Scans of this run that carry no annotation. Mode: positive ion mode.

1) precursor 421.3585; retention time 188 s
195.0069, 9999; 210.9903, 4697; 403.0711, 2484; 193.0177, 1088; 385.0281, 1087; 196.0124, 975; 209.0280, 659; 180.0345, 532; 212.0663, 463; 236.9991, 418;
404.0453, 377; 402.1149, 371; 251.0423, 352

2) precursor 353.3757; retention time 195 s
214.9567, 9999; 284.9718, 9906; 165.0206, 5468; 320.9897, 2263; 287.0237, 1009; 334.1284, 972; 215.9510, 909; 311.0191, 854; 286.0125, 750; 216.9996, 561;
336.0661, 466; 335.2138, 458; 292.9805, 406; 322.0580, 398; 306.0403, 325; 335.8171, 312; 254.0253, 310

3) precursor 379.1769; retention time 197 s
250.0240, 9999; 359.0630, 9149; 359.9579, 8261; 309.2458, 8017; 293.1927, 7304; 332.9342, 6474; 368.0530, 6196; 333.9698, 5644; 360.9871, 5449; 171.0975, 4826;
211.0887, 4809; 315.0085, 3940; 340.9969, 3852; 133.0582, 3786; 251.1349, 3681; 267.2075, 3567; 240.1155, 3559; 361.3392, 3498; 159.0533, 3427; 360.0988, 3327;
153.0406, 3166; 282.1501, 2932

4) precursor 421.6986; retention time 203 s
195.0221, 9999; 211.0052, 5268; 403.0638, 3623; 196.0597, 1165; 385.1003, 1148; 193.0117, 994; 404.0499, 904; 212.0884, 597; 357.0191, 585; 236.9545, 378;
405.1169, 311

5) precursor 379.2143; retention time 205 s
253.1553, 9999; 360.9240, 9057; 359.8693, 7084; 195.0152, 6728; 309.2733, 6445; 360.1147, 5844; 150.9398, 5644; 222.1038, 4677; 199.0486, 4357; 313.0525, 4282;
359.1028, 4270; 183.0500, 4221; 320.0479, 4138; 362.0598, 4018; 317.8344, 3847; 360.3480, 3376; 361.2462, 3171; 294.1471, 3012; 255.2093, 2946; 313.9905, 2890;
158.0532, 2883; 295.0760, 2842

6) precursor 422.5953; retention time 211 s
195.0362, 9999; 210.9890, 4367; 403.0478, 3794; 196.0021, 2041; 385.0187, 1776; 404.0383, 1199; 193.0455, 1103; 237.0221, 925; 386.0643, 865; 379.1936, 647;
212.0024, 528; 405.1590, 385; 367.0587, 348

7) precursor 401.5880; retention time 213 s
133.0728, 9999; 357.1445, 6225; 195.0143, 5624; 313.0746, 5165; 251.1033, 4707; 383.0334, 4436; 145.0710, 4189; 207.0501, 3838; 189.0467, 3735; 295.0978, 3523;
177.0636, 3200; 209.0131, 3032; 215.0657, 2013; 373.0629, 1691; 339.1144, 1510; 384.9873, 1434; 239.0887, 1383; 368.9424, 1140; 163.0657, 856; 233.1070, 816;
383.9742, 687; 341.0080, 636

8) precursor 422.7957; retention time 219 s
195.0206, 9999; 210.9792, 3823; 403.0467, 3737; 385.0398, 1894; 196.0401, 1612; 404.0555, 1424; 192.9794, 1146; 152.9976, 398; 236.9301, 368; 208.9783, 339;
375.9706, 339; 379.0782, 327

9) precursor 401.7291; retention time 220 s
209.0137, 9999; 195.0313, 7817; 133.0681, 4636; 357.1179, 2042; 313.1648, 2036; 145.0567, 1813; 177.0880, 1720; 383.1078, 1627; 251.1037, 1498; 385.0760, 1344;
207.0865, 1250; 189.0765, 1189; 295.0890, 1169; 215.0496, 1047; 239.1326, 865; 339.1383, 596; 171.0281, 566; 361.0265, 445; 151.0522, 412; 368.9673, 403;
373.0144, 399; 180.0491, 304

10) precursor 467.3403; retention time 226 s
423.1832, 9999; 448.2159, 8798; 449.0068, 6371; 424.1827, 4397; 275.0284, 4392; 450.1254, 4350; 379.0421, 4084; 439.8031, 3952; 453.0059, 3562; 347.9594, 3486;
382.0103, 3349; 404.9849, 3176; 450.9686, 3169; 304.1481, 2968; 386.4625, 2834; 355.1559, 2488; 361.1415, 2440; 280.7170, 2302; 360.7751, 2290; 432.0783, 2153;
425.0118, 2049; 317.0864, 1943

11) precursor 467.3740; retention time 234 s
423.1482, 9999; 379.0966, 4877; 423.2986, 4394; 451.3353, 2922; 448.1974, 2783; 335.1792, 2492; 340.9281, 2330; 404.9594, 2182; 336.1469, 2171; 425.9354, 2054;
328.8969, 1799; 221.9593, 1775; 424.1627, 1706; 213.1765, 1699; 447.8967, 1681; 253.9594, 1517; 434.1159, 1515; 273.1157, 1476; 317.1161, 1288; 407.0649, 1205;
361.0973, 1191; 212.8987, 1100

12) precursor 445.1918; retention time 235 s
133.0315, 9999; 401.1411, 7026; 177.0531, 6323; 189.0584, 5878; 145.0827, 5825; 357.1323, 5541; 251.0607, 4965; 239.0879, 4528; 425.0159, 4426; 427.0547, 3857;
295.0613, 3759; 207.0361, 3647; 339.1669, 2927; 215.1054, 2854; 195.0963, 2646; 221.0598, 2171; 426.1962, 1941; 358.1627, 1405; 383.1902, 1305; 231.0009, 1265;
163.0581, 1260; 171.0397, 995

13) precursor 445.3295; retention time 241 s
133.0564, 9999; 177.0742, 6498; 251.0762, 6220; 145.0753, 6069; 401.1838, 5493; 295.1291, 4751; 357.1639, 4638; 215.1048, 4152; 239.1010, 3994; 339.1238, 3752;
188.9976, 3174; 195.0722, 3137; 221.0607, 2939; 426.9502, 2627; 207.0724, 1747; 259.0222, 1609; 426.0531, 1600; 170.9915, 1589; 383.1645, 1560; 358.1660, 1454;
402.1790, 1211; 283.1115, 1179

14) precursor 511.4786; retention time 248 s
467.1915, 9999; 423.1971, 2842; 468.1780, 2649; 288.9906, 2097; 155.1141, 1330; 295.8978, 1069; 317.0856, 894; 283.0845, 885; 379.1531, 878; 449.0850, 809;
380.1468, 758; 405.0532, 743; 462.0216, 705; 349.1153, 702; 492.9279, 609; 335.1465, 604; 379.3086, 500; 217.0523, 498; 495.0588, 465; 469.1766, 430;
493.3367, 418; 228.9908, 355

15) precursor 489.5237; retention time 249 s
445.1584, 9999; 177.0323, 5424; 401.1805, 5307; 239.1036, 3938; 383.1612, 3921; 145.0571, 3850; 295.1215, 3488; 339.1306, 3220; 251.0652, 2912; 189.1114, 2297;
215.0816, 2127; 283.0748, 2042; 221.0276, 1755; 357.1769, 1493; 284.1498, 1087; 195.0691, 1050; 265.1513, 977; 296.1086, 843; 207.1650, 793; 446.2261, 758;
427.2079, 745; 319.9905, 730

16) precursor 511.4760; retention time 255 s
467.1501, 9999; 361.0979, 5297; 481.0669, 4226; 492.1062, 3620; 282.9913, 2429; 474.9709, 2296; 456.2404, 2278; 416.9287, 2054; 255.1156, 2042; 449.2721, 2040;
317.1419, 1941; 468.1950, 1745; 492.9947, 1723; 483.0219, 1692; 423.1387, 1688; 448.9202, 1637; 405.2237, 1531; 273.0280, 1356; 435.1420, 1344; 261.9280, 1315;
378.9983, 1300; 304.9232, 1242

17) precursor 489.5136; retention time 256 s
445.2181, 9999; 177.0386, 7314; 251.1302, 6972; 401.1707, 6825; 295.1357, 6298; 339.1346, 5195; 283.0979, 4787; 189.0030, 4426; 144.9927, 4384; 239.1219, 4104;
195.0936, 3781; 215.0553, 3462; 472.0779, 3191; 446.2437, 3127; 286.0390, 2868; 472.9546, 2697; 383.1696, 2600; 327.1741, 2337; 471.1330, 2259; 259.1658, 1887;
175.1135, 1716; 429.1350, 1700

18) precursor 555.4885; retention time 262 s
511.1862, 9999; 512.2253, 5350; 379.0861, 3325; 362.1193, 3223; 449.0925, 3151; 259.1419, 3000; 536.8043, 2747; 499.9906, 2518; 360.9915, 1799; 475.0844, 1538;
405.1145, 1487; 494.0219, 1468; 538.6491, 1432; 493.2083, 1259; 467.1834, 1215; 256.9906, 1187; 331.0843, 1174; 317.1332, 1164; 539.0855, 1137; 513.1776, 1073;
349.0536, 1063; 302.8657, 1045

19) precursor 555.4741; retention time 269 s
511.1219, 9999; 537.0604, 6830; 493.1918, 5595; 512.0911, 3735; 345.0326, 3562; 476.0714, 3552; 301.1401, 3300; 496.9626, 2951; 217.1155, 2932; 536.0001, 2585;
516.9654, 2524; 384.1172, 2502; 491.9250, 2447; 360.1346, 2182; 442.9489, 2069; 511.3182, 2003; 409.9300, 1987; 371.0530, 1971; 343.0140, 1914; 450.2912, 1805;
476.9908, 1648; 549.5800, 1622

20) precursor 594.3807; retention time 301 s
324.0168, 9999; 576.0946, 8315; 577.1365, 7226; 266.0436, 4477; 305.9940, 4138; 559.1102, 3130; 558.1334, 3047; 540.0547, 2311; 541.0763, 2225; 325.0078, 2036;
522.1417, 1627; 578.0430, 1540; 575.7454, 1474; 287.9903, 1371; 514.0364, 1175; 384.9843, 1130; 308.0129, 1008; 266.9834, 928; 560.0693, 905; 496.0399, 843;
326.0202, 842; 577.6362, 727

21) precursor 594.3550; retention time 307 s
577.2460, 9999; 323.9938, 2484; 578.2064, 2323; 576.0950, 1919; 559.1005, 906; 306.0294, 683; 575.0818, 651; 208.9991, 597; 540.1009, 590; 265.9971, 529;
324.9718, 498; 399.0583, 482; 385.0768, 441; 401.0280, 406; 558.0515, 377; 551.0306, 375; 533.1777, 366; 345.0495, 351; 283.1352, 341; 289.9864, 336;
553.0280, 335; 575.6721, 326

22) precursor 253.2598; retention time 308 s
235.0864, 9999; 189.0888, 7250; 217.0820, 4201; 193.0956, 3945; 175.0929, 1638; 171.1032, 1398; 157.0100, 1126; 207.1330, 973; 147.0309, 948; 165.0089, 867;
233.0370, 817; 177.1038, 543; 129.0643, 504; 191.0778, 459; 159.1277, 371; 161.0902, 351; 172.9906, 322; 135.0617, 317; 133.0766, 304

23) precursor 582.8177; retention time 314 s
371.0307, 9999; 389.0179, 8456; 343.0156, 7050; 386.9728, 6650; 195.0112, 4687; 563.0308, 4255; 325.0244, 3181; 297.0495, 3029; 565.0114, 2510; 313.0190, 2195;
355.0272, 2173; 388.0233, 2001; 564.0348, 1828; 371.9938, 1813; 521.0775, 1804; 390.0657, 1545; 315.0378, 1501; 537.0244, 1474; 327.1145, 1206; 359.0302, 1202;
193.0174, 1058; 331.0784, 1055

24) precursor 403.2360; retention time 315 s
195.0194, 9999; 209.0106, 1308; 385.0499, 1125; 196.0130, 856; 191.0146, 572

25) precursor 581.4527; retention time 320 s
355.0309, 9999; 562.9791, 8485; 343.0166, 5546; 387.0009, 3735; 297.0426, 2861; 195.0344, 2541; 356.0371, 2074; 521.0582, 1770; 312.9822, 1640; 564.0171, 1196;
325.0797, 1138; 370.9906, 1137; 315.0543, 1067; 388.0117, 1025; 265.0333, 981; 343.9643, 972; 327.0188, 958; 298.0269, 899; 358.9489, 886; 565.0142, 642;
331.0479, 574; 193.1559, 548

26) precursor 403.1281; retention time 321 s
195.0308, 9999; 209.0005, 8915; 385.0577, 8759; 359.0324, 8691; 383.0471, 8632; 256.1120, 4345; 341.0334, 3608; 384.0327, 2593; 361.0201, 2350; 360.1159, 2020;
386.0876, 1911; 343.0427, 1881; 357.0963, 1618; 373.0335, 1512; 255.0871, 1440; 371.0252, 1297; 345.1113, 1257; 355.0223, 1116; 210.0582, 930; 366.9871, 895;
329.0582, 879; 331.0759, 861

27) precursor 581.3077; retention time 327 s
562.9802, 9999; 355.0240, 8705; 387.0135, 3252; 563.9950, 2893; 343.0167, 2688; 356.0110, 2076; 297.0495, 1675; 521.1230, 1468; 312.9886, 1442; 195.0261, 1128;
325.0544, 940; 371.0443, 819; 522.0444, 733; 545.0328, 648; 265.0079, 572; 565.0750, 565; 340.9918, 498; 561.8810, 485; 368.9866, 466; 327.0012, 463;
358.9855, 448; 313.9919, 439

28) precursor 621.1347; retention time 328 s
602.9907, 9999; 425.0381, 9096; 577.0138, 7846; 559.1055, 5312; 426.9835, 2844; 603.9775, 2663; 560.0431, 1977; 561.0529, 1675; 601.0599, 1565; 578.0420, 1495;
604.9996, 1484; 365.0378, 1459; 231.0030, 1457; 602.0305, 1412; 426.0473, 1310; 428.0517, 1122; 541.0831, 1050; 408.9797, 886; 367.0862, 803; 563.0563, 760;
589.0031, 660; 585.0796, 640

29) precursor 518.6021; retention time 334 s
162.0475, 9999; 500.1716, 2207; 501.1840, 1643; 499.0194, 1571; 487.0766, 1194; 163.0367, 1043; 475.0472, 865; 502.1022, 763; 263.1921, 720; 456.1154, 687;
500.8676, 642; 473.1049, 627; 474.3130, 584; 489.2178, 559; 491.1970, 523; 482.1525, 522; 484.0852, 415; 215.9629, 408; 488.0703, 406; 344.1469, 398;
490.2028, 390; 322.9944, 375

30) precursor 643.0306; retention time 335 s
623.1438, 9999; 624.0781, 4113; 625.1125, 2639; 626.0812, 1567; 488.0892, 1487; 611.0507, 762; 489.1468, 660; 641.3159, 487; 599.0057, 428; 555.3156, 390;
423.8990, 369; 556.0085, 363; 582.9906, 308

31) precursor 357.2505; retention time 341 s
235.1056, 9999; 217.0652, 4497; 189.1139, 3994; 339.0388, 2451; 171.1104, 2252; 311.0390, 1534; 297.0681, 1078; 175.0965, 1023; 236.0965, 932; 293.0601, 839;
157.1099, 753; 131.0668, 736; 218.0606, 687; 252.9961, 646; 199.0968, 586; 147.1033, 578; 172.0927, 529; 133.0428, 526; 177.0711, 512; 207.0913, 484;
267.0957, 470; 321.0659, 442

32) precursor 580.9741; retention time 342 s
325.0107, 9999; 195.0145, 5707; 563.0259, 3098; 326.0007, 1719; 386.9756, 1534; 521.0156, 1246; 355.0176, 1171; 561.9749, 948; 179.9772, 846; 385.0435, 840;
536.0243, 820; 535.0375, 790; 564.0281, 776; 369.0842, 702; 343.0580, 636; 545.0067, 631; 490.1053, 614; 560.9894, 586; 195.9783, 579; 388.1643, 567;
296.9277, 550; 521.2003, 532

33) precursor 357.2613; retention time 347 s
235.1109, 9999; 217.0575, 4143; 189.1083, 3950; 339.0006, 2863; 171.0827, 2678; 297.0916, 1894; 311.0757, 1477; 175.1071, 1075; 157.0668, 898; 236.0926, 896;
199.1052, 767; 293.0231, 748; 253.0824, 691; 321.0509, 685; 133.0784, 655; 164.9699, 562; 207.0495, 559; 129.0562, 530; 131.0964, 486; 218.1060, 481;
177.0311, 479; 161.1122, 466

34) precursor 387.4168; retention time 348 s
345.0336, 9999; 369.0432, 5732; 346.0342, 2605; 317.0406, 1940; 371.0598, 1429; 359.0284, 1327; 341.0862, 1300; 370.0234, 1136; 343.0680, 1088; 299.0502, 1029;
327.0557, 1009; 344.0194, 1000; 351.0449, 900; 167.0597, 868; 195.0095, 818; 337.0056, 786; 204.9622, 729; 347.0790, 563; 309.1313, 535; 193.0820, 444;
300.0196, 403; 302.0754, 397

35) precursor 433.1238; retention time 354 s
415.0488, 9999; 257.0887, 2573; 416.0992, 1999; 303.0851, 1669; 258.1227, 680; 304.0547, 333; 413.1263, 330

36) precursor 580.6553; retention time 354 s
521.0435, 9999; 535.0433, 6752; 561.0234, 5429; 522.0320, 3015; 563.0452, 2888; 517.0673, 2062; 536.0547, 2053; 562.0706, 1965; 501.0309, 1515; 519.0425, 1115;
329.0654, 1074; 517.9909, 1022; 385.1000, 992; 489.0562, 991; 371.0175, 919; 543.0146, 816; 387.0925, 807; 490.0118, 737; 502.0297, 721; 355.1127, 579;
457.1441, 519; 475.0957, 519

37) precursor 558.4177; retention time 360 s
287.9507, 9999; 244.0232, 7699; 523.1226, 7343; 261.9827, 4668; 540.0894, 4292; 247.9834, 4179; 290.0253, 4165; 478.0992, 3864; 245.0072, 3486; 522.0755, 3308;
260.0170, 3261; 289.0341, 3017; 481.1227, 2763; 241.9780, 2678; 504.0490, 2558; 410.0956, 2407; 307.9446, 2362; 463.0263, 2351; 467.0594, 2218; 449.0962, 2153;
243.0922, 2148; 229.9572, 2052

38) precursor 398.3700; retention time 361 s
189.1290, 9999; 165.0064, 9408; 235.0654, 8285; 253.9825, 4414; 272.0932, 3984; 190.1159, 3008; 314.7720, 2595; 217.0698, 2571; 237.9225, 2199; 219.0121, 2126;
199.0690, 2080; 281.2470, 2040; 389.7038, 1893; 282.8870, 1889; 232.0595, 1798; 178.9896, 1705; 314.0272, 1693; 379.2089, 1616; 253.0821, 1606; 239.2472, 1489;
329.0298, 1479; 205.8975, 1460

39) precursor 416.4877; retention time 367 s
359.1588, 9999; 360.1379, 1914; 214.1353, 1894; 215.1256, 359

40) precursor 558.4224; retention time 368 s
243.9757, 9999; 287.9780, 7817; 290.0298, 5527; 478.1308, 5063; 398.3610, 4777; 269.9583, 4646; 504.0837, 4475; 523.0887, 4267; 542.0242, 4045; 550.3974, 4021;
500.0795, 3923; 410.0866, 3862; 307.9935, 3759; 248.0191, 3596; 540.0704, 3574; 245.9824, 3423; 244.9952, 3164; 431.1332, 2810; 522.0912, 2766; 524.0950, 2629;
541.0508, 2566; 542.1888, 2561

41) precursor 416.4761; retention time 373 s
359.1320, 9999; 214.0777, 1784; 360.1607, 1704; 361.1529, 313

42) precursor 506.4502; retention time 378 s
367.1212, 9999; 488.1577, 3357; 368.1171, 3117; 202.0328, 3081; 321.1881, 2486; 148.0277, 2329; 349.0900, 2114; 337.0771, 2002; 385.1367, 1985; 489.1173, 1816;
339.2211, 1466; 319.1635, 1420; 197.0730, 1166; 331.0706, 1083; 322.2018, 1079; 355.1342, 947; 227.1332, 932; 183.1938, 858; 452.1297, 840; 239.0418, 795;
269.1112, 763; 199.0395, 710

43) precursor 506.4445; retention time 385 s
489.1925, 9999; 367.1684, 6816; 202.0021, 4204; 385.1772, 4199; 488.2018, 4057; 337.1662, 2282; 368.0850, 2074; 441.9673, 1806; 490.2085, 1777; 148.0219, 1742;
349.1415, 1687; 321.1733, 1647; 386.1677, 1615; 458.2148, 1477; 294.0384, 1228; 470.2274, 1016; 339.1970, 879; 319.1171, 878; 355.0955, 834; 449.0616, 795;
159.0838, 778; 207.0129, 722

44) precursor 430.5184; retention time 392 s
373.1860, 9999; 374.1424, 2276; 214.0965, 2175; 215.1057, 448; 375.1541, 327

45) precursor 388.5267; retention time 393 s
359.0521, 9999; 219.0339, 6738; 195.0180, 4074; 308.9918, 2959; 369.0569, 1755; 330.1143, 1604; 341.0568, 1456; 209.0378, 1156; 167.0450, 1108; 309.9852, 1097;
344.9662, 977; 370.0951, 972; 371.1153, 893; 360.1907, 853; 316.9294, 673; 359.9859, 671; 194.0879, 656; 220.0413, 654; 327.0903, 617; 152.9259, 590;
181.0430, 586; 174.0987, 584

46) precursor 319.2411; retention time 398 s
181.0091, 9999; 165.0260, 4384; 251.0597, 3349; 287.0526, 1377; 182.0165, 504; 166.0912, 337; 259.0465, 331

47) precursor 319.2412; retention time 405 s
181.0269, 9999; 165.0329, 4746; 251.0485, 2883; 287.0247, 1219; 182.0160, 1101; 252.0210, 352; 166.0404, 307

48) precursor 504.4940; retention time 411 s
365.0870, 9999; 383.1455, 9198; 347.1220, 5605; 201.9898, 4675; 366.1167, 2986; 319.1375, 2834; 486.1996, 2807; 367.1982, 2462; 489.1994, 2416; 199.0613, 2387;
173.0433, 2365; 147.9980, 2228; 159.0340, 2190; 225.0941, 2179; 384.1667, 2147; 267.0752, 1993; 321.1086, 1949; 280.0493, 1860; 187.1201, 1753; 348.1268, 1636;
320.1754, 1562; 210.9940, 1452

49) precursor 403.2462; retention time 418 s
209.0074, 9999; 195.0270, 4138; 208.0563, 1197; 210.0245, 961; 361.0157, 747; 196.0043, 550; 385.0963, 348

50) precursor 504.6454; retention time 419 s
207.0212, 9999; 489.2259, 7758; 365.1405, 6718; 383.1167, 5356; 347.0856, 4016; 147.9918, 3579; 172.9810, 2898; 366.1149, 2663; 201.9946, 2379; 487.1267, 2344;
384.1269, 1920; 456.9527, 1903; 249.0340, 1848; 296.9891, 1787; 237.0500, 1611; 211.0552, 1605; 267.0759, 1605; 294.1339, 1600; 348.0759, 1575; 225.0848, 1509;
486.1312, 1466; 198.9715, 1412

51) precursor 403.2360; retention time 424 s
208.9652, 9999; 195.0200, 3689; 208.0343, 1324; 210.0296, 925; 385.0665, 571; 361.0618, 370; 255.0747, 349; 343.0389, 322

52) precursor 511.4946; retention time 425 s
265.0856, 9999; 346.1173, 7939; 247.0597, 5156; 219.1242, 3159; 301.0927, 1979; 493.1631, 1291; 347.1320, 1196; 266.1108, 1164; 166.0384, 925; 248.0776, 644;
495.0886, 615; 220.0965, 547; 302.1384, 485; 346.8405, 343; 267.1579, 325

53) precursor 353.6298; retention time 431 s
214.9519, 9999; 284.9905, 7499; 165.0445, 7270; 320.9926, 2359; 286.9913, 2127; 216.9567, 1886; 215.9422, 1154; 285.9769, 1139; 311.0425, 514; 323.0366, 495;
165.9965, 392; 321.9339, 323; 293.0305, 311

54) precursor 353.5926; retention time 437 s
214.9698, 9999; 284.9985, 7939; 165.0384, 6318; 216.9233, 2132; 286.9887, 2108; 320.9922, 1983; 285.9919, 1158; 215.9456, 1059; 323.0181, 586; 322.0162, 452;
166.0170, 427; 292.9581, 416; 310.9889, 326

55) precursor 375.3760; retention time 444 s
289.0786, 9999; 366.1948, 7670; 355.2093, 7392; 354.9794, 7221; 356.9489, 4890; 357.1358, 4646; 338.0847, 4314; 339.0031, 3982; 356.0218, 3715; 298.2414, 3564;
358.2429, 2607; 214.1779, 2585; 235.2095, 2499; 364.9906, 2190; 330.9749, 2109; 195.1470, 1971; 230.1467, 1915; 219.0529, 1730; 288.8123, 1593; 207.0843, 1581;
242.0219, 1556; 372.0575, 1472

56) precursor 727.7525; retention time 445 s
374.9960, 9999; 376.0019, 1792; 376.9924, 1209; 373.0013, 1175; 373.9828, 314

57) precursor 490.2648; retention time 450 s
369.1761, 9999; 201.9880, 7714; 474.2132, 3257; 370.1486, 2861; 471.0384, 1354; 456.1957, 1187; 273.1154, 1139; 148.0354, 1092; 461.2004, 905; 162.0778, 879;
390.1015, 756; 429.1679, 718; 442.1472, 709; 160.0553, 598; 339.2580, 545; 321.0277, 505; 255.1386, 449; 473.0992, 448; 470.4352, 446; 322.1236, 438;
216.0052, 400; 309.0905, 389

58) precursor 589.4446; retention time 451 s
259.0226, 9999; 571.0081, 4975; 571.9963, 1977; 260.0186, 1659; 313.0089, 1390; 528.9967, 1105; 215.9647, 799; 527.0382, 785; 528.0448, 558; 247.0084, 486;
511.0470, 391; 274.9943, 386; 573.0507, 371; 557.0001, 355; 542.9799, 318

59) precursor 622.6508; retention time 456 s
604.2759, 9999; 594.3507, 3259; 505.2506, 2986; 605.2785, 2715; 550.3304, 1992; 576.3579, 1925; 407.1689, 1649; 586.3445, 1632; 577.3029, 1565; 389.1361, 1372;
523.2712, 1114; 587.2494, 1041; 302.1147, 906; 558.3365, 709; 324.1067, 673; 225.0649, 669; 398.2234, 612; 578.3090, 602; 260.1252, 594; 237.1889, 589;
306.0485, 536; 606.2878, 534

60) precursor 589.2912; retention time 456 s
258.9975, 9999; 571.0028, 6230; 260.0397, 1842; 572.0520, 1747; 557.0161, 1728; 312.9905, 1576; 528.9893, 1415; 410.0479, 1369; 527.0083, 1039; 216.0076, 955;
573.0311, 864; 527.9966, 710; 560.9629, 707; 247.0434, 690; 217.0436, 686; 513.0339, 660; 558.0511, 527; 285.0789, 524; 511.0055, 473; 408.9631, 447;
471.0956, 375; 451.0973, 365

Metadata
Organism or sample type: Fungi
Instrument: amaZon X
Preparation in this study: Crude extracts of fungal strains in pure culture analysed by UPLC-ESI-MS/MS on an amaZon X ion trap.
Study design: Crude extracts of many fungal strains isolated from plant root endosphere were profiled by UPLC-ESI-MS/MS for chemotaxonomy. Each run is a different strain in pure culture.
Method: UPLC-ESI-MS/MS, amaZon X
Material: crude extract of pure fungal culture
Setting: root endosphere isolate
Data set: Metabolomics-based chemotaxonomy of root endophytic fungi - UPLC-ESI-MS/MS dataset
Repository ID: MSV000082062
